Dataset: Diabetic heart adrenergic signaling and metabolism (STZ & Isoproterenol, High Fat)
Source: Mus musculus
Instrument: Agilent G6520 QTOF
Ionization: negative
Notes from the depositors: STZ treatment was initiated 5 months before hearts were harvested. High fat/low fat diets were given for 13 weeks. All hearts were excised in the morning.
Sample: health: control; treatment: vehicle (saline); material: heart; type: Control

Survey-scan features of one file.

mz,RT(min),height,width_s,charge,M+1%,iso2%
197.798,11.55,1.3e3,37,-,-,-
233.045,11.55,1.3e3,24,-,-,-
198.884,11.56,1.2e3,23,-,-,-
253.033,11.56,8.4e2,25,-,-,-
230.000,11.58,1.3e3,11,-,-,-
203.059,11.60,1.3e3,8,-,-,-
519.092,11.60,1.2e3,45,-,-,-
195.802,11.60,1.1e3,17,-,-,-
861.520,11.61,2.2e3,149,-,-,-
247.031,11.63,1.4e3,30,-,-,-
176.036,11.63,9.3e2,26,-,-,-
199.795,11.63,8.5e2,68,-,-,-
187.063,11.65,4.0e3,10,-,-,-
134.886,11.65,1.8e3,8,-,-,-
154.938,11.65,1.6e3,67,-,-,-
443.114,11.65,1.1e3,17,-,-,-
204.078,11.68,1.1e3,15,-,-,-
230.139,11.68,1.1e3,16,-,-,-
189.078,11.70,1.6e3,25,-,-,-
199.062,11.70,1.2e3,6,-,-,-
764.489,11.71,2.4e3,213,-,-,-
105.013,11.71,8.1e2,11,-,-,-
280.224,11.78,1.7e3,125,-,-,-
230.958,11.78,1.1e3,12,-,-,-
208.974,11.79,2.1e3,11,-,-,-
188.969,11.79,1.9e3,4,-,-,-
226.093,11.79,1.1e3,8,-,-,-
226.091,11.81,1.3e3,13,-,-,-
246.925,11.81,1.1e3,12,-,-,-
283.045,11.81,9.0e2,16,-,-,-
820.440,11.83,9.9e2,35,-,-,-
180.932,11.83,8.1e2,13,-,-,-
228.964,11.83,8.1e2,11,-,-,-
325.025,11.84,1.6e3,13,-,-,-
210.971,11.84,8.6e2,12,-,-,-
896.566,11.84,8.6e2,22,-,-,-
154.935,11.86,1.4e3,5,-,-,-
150.009,11.88,1.1e3,11,-,-,-
262.865,11.88,1.1e3,7,-,-,-
832.551,11.88,8.0e2,16,-,-,-
